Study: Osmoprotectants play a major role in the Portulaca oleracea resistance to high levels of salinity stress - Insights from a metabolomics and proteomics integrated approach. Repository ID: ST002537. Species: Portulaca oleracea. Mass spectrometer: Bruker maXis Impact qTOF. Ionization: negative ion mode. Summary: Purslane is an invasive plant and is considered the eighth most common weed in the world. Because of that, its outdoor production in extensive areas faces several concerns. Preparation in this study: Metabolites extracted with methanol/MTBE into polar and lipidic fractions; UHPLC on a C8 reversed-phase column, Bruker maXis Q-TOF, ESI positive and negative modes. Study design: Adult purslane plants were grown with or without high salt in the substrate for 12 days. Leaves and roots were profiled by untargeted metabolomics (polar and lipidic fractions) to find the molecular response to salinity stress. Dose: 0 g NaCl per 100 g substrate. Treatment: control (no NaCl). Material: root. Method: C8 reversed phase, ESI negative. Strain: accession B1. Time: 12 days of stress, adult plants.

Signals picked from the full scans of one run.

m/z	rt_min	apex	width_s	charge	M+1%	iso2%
113.9	17.11	6.2e2	3	-	-	-
325.2	17.12	4.1e4	2	-	-	-
265.1	17.12	1.4e4	3	1	12	-
311.2	17.12	6.0e3	3	1	19	-
297.1	17.12	3.9e3	3	1	16	-
277.1	17.12	7.2e2	6	-	-	-
231.9	17.12	2.4e3	1	-	-	-
322.0	17.12	5.6e2	2	-	-	-
134.9	17.13	1.1e3	7	-	-	-
187.9	17.13	9.8e2	4	-	-	-
340.9	17.13	6.8e3	2	-	-	-
192.9	17.13	5.3e3	2	-	-	-
90.9	17.13	2.8e3	3	-	-	-
194.9	17.13	1.9e3	2	-	-	-
330.8	17.13	1.7e3	1	-	-	-
342.9	17.14	5.1e3	2	-	-	-
344.9	17.14	1.6e3	2	-	-	-
490.8	17.14	1.5e3	2	-	-	-
146.9	17.14	1.5e3	3	-	-	-
175.0	17.14	1.4e3	2	-	-	-
488.8	17.14	1.1e3	2	-	-	-
322.9	17.14	1.0e3	1	-	-	-
337.9	17.14	9.7e2	2	-	-	-
189.9	17.15	1.4e3	2	-	-	-
235.9	17.15	8.3e2	3	-	-	-
179.0	17.15	8.0e2	2	-	-	-
338.9	17.15	1.7e3	3	-	-	-
152.9	17.16	7.7e2	2	-	-	-
123.9	17.18	6.1e2	3	-	-	-
170.9	17.23	1.2e3	5	-	-	-
328.8	17.23	7.9e2	3	-	-	-
102.9	17.24	1.3e3	11	-	-	-
180.9	17.25	2.6e3	9	-	-	-
136.9	17.25	7.0e2	3	-	-	-
326.8	17.26	1.1e3	10	-	-	-
197.9	17.27	8.6e2	5	-	-	-
353.9	17.27	6.4e2	3	-	-	-
171.9	17.27	9.6e2	9	-	-	-
453.8	17.27	6.1e2	3	-	-	-
336.9	17.28	2.3e3	7	-	-	-
